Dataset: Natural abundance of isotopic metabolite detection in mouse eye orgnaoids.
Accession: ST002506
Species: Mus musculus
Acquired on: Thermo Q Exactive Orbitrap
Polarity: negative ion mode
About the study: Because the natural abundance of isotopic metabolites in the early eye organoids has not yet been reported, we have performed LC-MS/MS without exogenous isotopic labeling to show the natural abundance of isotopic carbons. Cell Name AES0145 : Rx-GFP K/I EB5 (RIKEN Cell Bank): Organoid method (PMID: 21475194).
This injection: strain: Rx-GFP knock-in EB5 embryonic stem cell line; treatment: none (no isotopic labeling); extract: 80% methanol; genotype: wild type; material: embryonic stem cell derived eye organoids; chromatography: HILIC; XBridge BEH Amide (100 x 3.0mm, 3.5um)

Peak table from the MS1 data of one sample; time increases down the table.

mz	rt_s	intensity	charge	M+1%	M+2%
326.042	495	2.5e5	-	-	-
381.987	495	2.4e5	-	-	-
167.964	495	2.2e5	-	-	-
136.051	495	2.2e5	-	-	-
159.103	495	1.8e5	-	-	-
187.098	495	1.6e5	-	-	-
185.076	495	1.6e5	-	-	-
173.981	495	1.5e5	-	-	-
447.094	495	1.5e5	-	-	-
291.955	495	1.4e5	-	-	-
270.098	495	1.4e5	-	-	-
155.082	495	1.3e5	-	-	-
130.243	496	5.3e5	-	-	-
129.930	496	3.9e5	-	-	-
144.973	496	2.6e5	-	-	-
130.096	496	2.4e5	-	-	-
181.064	496	2.2e5	-	-	-
499.032	496	1.9e5	-	-	-
217.004	496	1.7e5	-	-	-
117.069	498	7.8e5	-	-	-
75.009	498	6.5e5	-	-	-
128.072	498	5.4e5	-	-	-
131.084	498	5.1e5	-	-	-
311.064	498	3.2e5	-	-	-
189.005	498	1.4e5	-	-	-
406.031	499	6.7e5	-	-	-
116.062	499	3.9e5	-	-	-
527.084	499	3.0e5	-	-	-
145.098	499	2.9e5	-	-	-
203.082	499	2.6e5	-	-	-
130.104	499	2.0e5	-	-	-
401.094	499	1.5e5	-	-	-
232.921	499	1.3e5	-	-	-
131.045	499	1.1e5	-	-	-
116.084	501	3.7e5	-	-	-
125.036	501	3.0e5	-	-	-
130.072	501	1.4e5	-	-	-
513.951	501	1.3e5	-	-	-
116.045	501	1.0e5	-	-	-
199.118	503	4.8e5	-	-	-
524.118	503	2.5e5	-	-	-
622.098	503	2.0e5	-	-	-
395.987	503	1.9e5	-	-	-
144.012	503	1.9e5	-	-	-
213.124	503	1.7e5	-	-	-
442.012	503	1.5e5	-	-	-
166.051	503	1.5e5	-	-	-
287.120	503	1.1e5	-	-	-
245.062	504	6.2e5	-	-	-
475.001	504	2.0e5	-	-	-
387.956	504	1.8e5	-	-	-
473.030	504	1.4e5	-	-	-
439.051	504	1.4e5	-	-	-
214.134	504	1.2e5	-	-	-
146.082	504	1.1e5	-	-	-
156.984	506	5.9e5	-	-	-
116.063	506	4.8e5	-	-	-
342.036	506	4.4e5	-	-	-
147.045	506	3.1e5	-	-	-
230.923	506	2.5e5	-	-	-
180.001	506	2.3e5	-	-	-
337.099	506	2.2e5	-	-	-
693.030	506	1.8e5	-	-	-
686.095	506	1.7e5	-	-	-
265.031	506	1.6e5	-	-	-
281.249	506	1.5e5	-	-	-
116.052	506	1.2e5	-	-	-
115.939	507	8.1e5	-	-	-
116.056	507	5.4e5	-	-	-
227.087	507	5.1e5	-	-	-
180.058	507	4.8e5	-	-	-
117.077	507	2.4e5	-	-	-
483.935	507	2.0e5	-	-	-
180.321	507	2.0e5	-	-	-
189.027	507	1.7e5	-	-	-
187.008	507	1.6e5	-	-	-
353.974	507	1.3e5	-	-	-
179.811	507	1.3e5	-	-	-
273.104	509	8.2e5	-	-	-
247.069	509	5.6e5	-	-	-
246.057	509	4.9e5	-	-	-
214.038	509	4.0e5	-	-	-
537.990	509	3.5e5	-	-	-
230.062	509	3.4e5	-	-	-
156.939	509	2.9e5	-	-	-
338.930	509	2.9e5	-	-	-
157.045	509	2.6e5	-	-	-
471.034	509	2.6e5	-	-	-
184.134	509	2.4e5	-	-	-
299.003	509	2.3e5	-	-	-
180.133	509	2.1e5	-	-	-
426.141	509	2.0e5	-	-	-
601.985	509	1.9e5	-	-	-
635.970	509	1.9e5	-	-	-
76.032	509	1.9e5	-	-	-
180.003	509	1.8e5	-	-	-
243.075	509	1.8e5	-	-	-
240.952	509	1.8e5	-	-	-
463.089	509	1.7e5	-	-	-
481.076	509	1.7e5	-	-	-
581.914	509	1.5e5	-	-	-
521.995	509	1.4e5	-	-	-
437.052	511	9.2e5	1	25	-
531.055	511	8.3e5	1	24	25
565.039	511	7.6e5	1	28	34
156.984	511	7.4e5	-	-	-
102.057	511	5.9e5	-	-	-
629.036	511	5.6e5	-	-	-
229.068	511	4.6e5	-	-	-
163.040	511	4.4e5	-	-	-
727.013	511	4.1e5	-	-	-
385.958	511	3.9e5	-	-	-
156.999	511	3.7e5	-	-	-
535.028	511	3.7e5	-	-	-
157.043	511	3.5e5	-	-	-
609.934	511	3.2e5	-	-	-
415.975	511	3.2e5	-	-	-
801.915	511	3.1e5	-	-	-
262.049	511	2.9e5	-	-	-
767.934	511	2.7e5	-	-	-
671.953	511	2.7e5	-	-	-
287.981	511	2.7e5	-	-	-
588.114	511	2.6e5	-	-	-
424.018	511	2.5e5	-	-	-
330.898	511	2.4e5	-	-	-
824.990	511	2.3e5	-	-	-
347.065	511	2.1e5	-	-	-
436.907	511	2.1e5	-	-	-
631.034	511	2.0e5	-	-	-
760.997	511	2.0e5	-	-	-
633.009	511	1.6e5	-	-	-
156.786	511	1.5e5	-	-	-
120.057	511	1.4e5	-	-	-
214.131	511	1.3e5	-	-	-
497.071	511	1.3e5	-	-	-
720.077	511	1.3e5	-	-	-
273.111	511	1.1e5	-	-	-
571.976	512	8.7e5	1	21	30
646.878	512	8.5e5	-	-	-
703.938	512	7.5e5	-	-	-
186.017	512	7.4e5	-	-	-
180.075	512	5.5e5	-	-	-
116.058	512	5.4e5	-	-	-
143.979	512	5.3e5	-	-	-
669.954	512	5.2e5	-	-	-
328.900	512	5.1e5	-	-	-
663.017	512	5.0e5	-	-	-
607.955	512	4.7e5	-	-	-
480.932	512	4.7e5	-	-	-
511.953	512	4.4e5	-	-	-
180.073	512	4.0e5	-	-	-
648.877	512	3.3e5	-	-	-
426.878	512	2.9e5	-	-	-
705.935	512	2.8e5	-	-	-
595.051	512	2.7e5	-	-	-
744.855	512	2.7e5	-	-	-
143.970	512	2.5e5	-	-	-
504.008	512	2.5e5	-	-	-
384.953	512	2.2e5	-	-	-
323.989	512	1.9e5	-	-	-
762.996	512	1.9e5	-	-	-
665.016	512	1.9e5	-	-	-
524.854	512	1.4e5	-	-	-
192.010	512	1.3e5	-	-	-
729.013	512	1.3e5	-	-	-
382.956	514	9.0e5	-	-	-
284.978	514	7.9e5	-	-	-
440.013	514	5.6e5	-	-	-
283.070	514	3.9e5	-	-	-
283.264	514	3.3e5	-	-	-
227.033	514	2.7e5	-	-	-
578.911	514	2.7e5	-	-	-
475.996	514	2.6e5	-	-	-
156.783	514	2.1e5	-	-	-
119.050	514	1.7e5	-	-	-
242.044	514	1.5e5	-	-	-
215.046	514	1.5e5	-	-	-
148.041	514	1.3e5	-	-	-
116.078	515	6.5e5	-	-	-
255.233	515	5.0e5	-	-	-
116.086	515	4.4e5	-	-	-
157.198	515	2.8e5	-	-	-
532.924	517	8.9e5	-	-	-
451.087	517	7.7e5	-	-	-
115.059	517	7.6e5	-	-	-
135.045	517	7.5e5	-	-	-
589.984	517	6.8e5	-	-	-
300.025	517	5.9e5	-	-	-
115.941	517	5.7e5	-	-	-
353.110	517	5.3e5	-	-	-
366.981	517	4.9e5	-	-	-
417.105	517	4.6e5	-	-	-
494.004	517	2.8e5	-	-	-
360.130	517	2.1e5	-	-	-
129.933	517	1.8e5	-	-	-
116.106	519	9.9e5	-	-	-
269.004	519	5.1e5	-	-	-
292.080	519	4.6e5	-	-	-
319.128	519	4.5e5	-	-	-
533.089	519	4.0e5	-	-	-
